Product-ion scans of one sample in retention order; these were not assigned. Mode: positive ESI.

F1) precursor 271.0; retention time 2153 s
mz_values: [86.3,99.0,184.9,187.0,211.1,229.1,239.2,253.1,255.8,271.1]
intensity_values: [27,69,100,20,17,46,21,64,21,56]

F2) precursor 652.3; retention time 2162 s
mz_values: [281.1,325.1,356.9,368.9,439.3,488.9,499.3,633.4,634.4,652.3]
intensity_values: [13,22,13,17,22,15,12,100,27,62]

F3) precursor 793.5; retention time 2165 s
mz_values: [269.9,399.1,495.6,658.1,694.2,710.7,731.2,753.6,787.8,793.7]
intensity_values: [1,1,1,1,1,1,1,1,2,100]

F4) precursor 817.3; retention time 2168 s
mz_values: [325.3,407.1,424.5,447.5,577.7,703.4,748.6,766.3,798.4,817.1]
intensity_values: [16,100,16,16,17,11,18,11,11,13]

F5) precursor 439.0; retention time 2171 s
mz_values: [221.1,342.2,378.9,381.4,392.3,406.3,408.2,410.3,421.1,439.2]
intensity_values: [32,44,44,41,40,34,49,55,32,100]

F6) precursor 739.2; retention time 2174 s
mz_values: [347.4,597.4,603.5,648.4,679.6,695.2,710.8,720.9,721.5,739.6]
intensity_values: [30,20,19,22,18,75,31,24,46,100]

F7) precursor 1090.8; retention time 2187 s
mz_values: [530.2,678.8,679.4,680.4,705.5,706.6,849.3,910.2,1034.5,1090.7]
intensity_values: [4,8,31,100,12,5,5,6,16,43]

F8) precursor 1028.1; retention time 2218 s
mz_values: [617.2,644.2,653.4,831.9,909.7,925.3,956.0,996.6,1010.5,1016.4]
intensity_values: [18,19,26,62,39,65,15,100,28,15]

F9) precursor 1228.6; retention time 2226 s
mz_values: [405.5,817.5,818.5,842.8,843.5,844.5,858.5,1140.4,1210.5,1228.6]
intensity_values: [4,100,86,9,43,43,4,5,2,19]

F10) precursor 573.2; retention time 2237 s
mz_values: [285.1,348.9,473.3,508.2,527.0,540.6,554.1,554.9,572.9,573.6]
intensity_values: [2,2,3,2,2,3,2,2,18,100]

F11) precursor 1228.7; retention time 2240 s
mz_values: [734.7,735.4,736.1,758.9,817.5,818.4,843.4,844.4,903.5,1228.6]
intensity_values: [2,4,5,2,85,100,56,70,6,13]

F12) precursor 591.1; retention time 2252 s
mz_values: [304.7,334.9,351.4,388.3,406.9,560.3,572.4,573.3,575.2,591.4]
intensity_values: [25,29,10,16,13,11,40,25,14,100]

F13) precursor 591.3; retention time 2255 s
mz_values: [338.1,371.8,485.0,493.4,545.7,547.5,549.5,573.2,575.3,591.4]
intensity_values: [10,6,7,9,8,11,11,26,14,100]

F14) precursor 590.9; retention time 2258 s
mz_values: [265.3,268.5,321.7,390.6,407.1,420.4,424.4,545.8,552.1,572.3]
intensity_values: [45,31,84,74,100,45,37,59,62,53]

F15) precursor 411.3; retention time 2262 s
mz_values: [141.9,147.0,157.0,177.0,197.4,199.1,201.1,213.2,393.4,394.3]
intensity_values: [42,51,96,54,59,44,41,35,100,67]

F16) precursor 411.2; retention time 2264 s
mz_values: [157.0,171.1,183.1,201.1,211.1,228.9,253.2,313.2,325.3,393.2]
intensity_values: [39,15,15,20,21,14,24,16,15,100]

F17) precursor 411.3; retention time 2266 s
mz_values: [143.2,157.1,185.1,210.9,239.2,253.0,257.3,275.0,393.2,394.3]
intensity_values: [29,89,31,31,34,27,33,44,100,72]

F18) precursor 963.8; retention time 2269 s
mz_values: [353.6,407.1,445.3,448.0,470.9,553.1,589.0,592.1,593.4,620.6]
intensity_values: [29,45,45,25,60,66,26,34,100,29]

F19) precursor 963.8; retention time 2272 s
mz_values: [407.1,446.4,471.4,553.1,592.8,593.5,619.5,912.5,926.1,944.0]
intensity_values: [47,43,34,100,69,52,43,25,24,29]

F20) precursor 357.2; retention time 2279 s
mz_values: [147.1,162.9,207.0,215.1,220.9,243.1,261.0,275.1,321.2,339.2]
intensity_values: [39,42,44,81,52,53,57,45,69,100]

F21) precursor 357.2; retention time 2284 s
mz_values: [149.0,207.1,215.1,221.1,243.0,247.1,261.1,275.1,321.3,339.1]
intensity_values: [37,32,36,100,46,45,27,62,44,72]

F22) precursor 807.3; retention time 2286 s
mz_values: [391.0,414.4,455.6,501.8,560.9,606.0,688.4,771.4,789.6,807.6]
intensity_values: [21,9,31,6,7,18,6,9,39,100]

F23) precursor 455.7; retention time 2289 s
mz_values: [207.0,213.4,229.1,233.1,303.2,369.1,393.3,412.4,437.2,438.2]
intensity_values: [54,23,22,24,25,21,22,19,100,23]

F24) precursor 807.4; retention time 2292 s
mz_values: [352.8,454.1,455.4,627.3,708.2,747.1,788.6,789.5,790.4,807.6]
intensity_values: [5,6,8,4,5,10,9,9,5,100]

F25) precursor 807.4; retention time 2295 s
mz_values: [385.2,570.0,724.2,733.1,743.2,770.2,788.2,789.3,805.9,807.6]
intensity_values: [7,7,7,7,7,10,10,17,6,100]

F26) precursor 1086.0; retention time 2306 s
mz_values: [408.2,674.4,675.2,725.2,812.9,873.6,881.7,897.9,1055.2,1085.8]
intensity_values: [7,11,80,5,4,8,5,4,6,100]

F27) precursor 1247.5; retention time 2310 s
mz_values: [679.4,752.1,962.7,1133.1,1163.3,1188.4,1210.8,1214.7,1216.5,1247.4]
intensity_values: [4,6,5,3,5,6,6,4,6,100]

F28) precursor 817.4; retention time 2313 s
mz_values: [325.2,386.5,407.1,446.2,447.3,448.4,473.9,491.9,493.1,817.5]
intensity_values: [52,25,100,22,80,20,54,36,25,43]

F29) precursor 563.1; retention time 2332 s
mz_values: [184.9,253.1,271.0,369.1,379.1,380.1,454.5,455.2,477.3,563.2]
intensity_values: [16,12,18,15,100,13,17,33,19,40]

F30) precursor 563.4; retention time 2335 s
mz_values: [184.9,271.1,369.2,379.1,380.1,455.2,456.2,477.0,478.0,563.2]
intensity_values: [8,8,23,100,11,16,7,15,8,23]

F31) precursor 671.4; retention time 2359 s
mz_values: [333.2,401.1,477.0,563.2,564.4,585.2,586.2,592.5,671.4]
intensity_values: [14,100,5,14,4,18,3,3,9]

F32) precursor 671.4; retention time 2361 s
mz_values: [315.2,333.3,401.1,402.1,526.7,563.2,585.1,671.4]
intensity_values: [4,5,100,5,2,14,10,17]

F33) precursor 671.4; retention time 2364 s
mz_values: [332.7,401.1,402.2,563.4,585.1,599.1,635.2,671.6]
intensity_values: [2,100,3,10,17,2,2,9]

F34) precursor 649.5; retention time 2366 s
mz_values: [185.1,251.6,293.1,361.4,563.2,564.3,603.2,619.4,631.3,649.4]
intensity_values: [2,1,18,3,47,1,3,4,7,100]

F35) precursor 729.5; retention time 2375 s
mz_values: [395.5,629.4,672.6,682.4,684.3,692.5,697.4,700.9,711.5,729.4]
intensity_values: [3,6,5,4,4,4,9,3,7,100]

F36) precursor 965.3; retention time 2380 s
mz_values: [519.3,581.5,669.6,795.2,847.6,908.6,928.5,946.8,963.6,965.7]
intensity_values: [4,3,2,3,3,3,4,7,100,58]

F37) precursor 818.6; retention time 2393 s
mz_values: [325.3,407.1,408.1,446.3,447.7,741.5,757.5,785.4,800.6,818.4]
intensity_values: [61,85,24,37,100,17,22,41,38,88]

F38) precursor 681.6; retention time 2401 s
mz_values: [224.8,271.0,297.4,476.7,509.0,510.6,565.2,629.3,663.5,681.6]
intensity_values: [81,92,50,100,52,37,47,49,87,87]

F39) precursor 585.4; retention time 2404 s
mz_values: [381.7,454.3,459.2,472.3,473.5,477.1,503.1,567.0,568.0,585.2]
intensity_values: [3,3,3,100,20,3,4,24,6,22]

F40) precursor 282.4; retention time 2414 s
mz_values: [133.1,173.0,225.2,227.2,228.1,246.2,247.2,254.1,254.9,282.7]
intensity_values: [60,33,22,17,32,33,25,16,39,100]

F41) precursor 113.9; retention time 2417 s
mz_values: [73.3,90.9,95.0]
intensity_values: [100,45,18]

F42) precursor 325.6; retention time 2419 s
mz_values: [158.6,174.9,202.0,268.9,280.1,297.0,306.8,309.0,314.8,325.2]
intensity_values: [4,10,3,8,4,4,8,4,3,100]

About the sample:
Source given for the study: lichen-associated bacterial communities
Acquired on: Ion trap LC/MS Thermo
Preparation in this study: Bacterial extracts analysed by LC-MS on a Thermo ion trap instrument in positive ionisation mode.
This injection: method: positive mode, ion trap LC-MS
Project: lichen-associated bacterial communities extracts positive mode
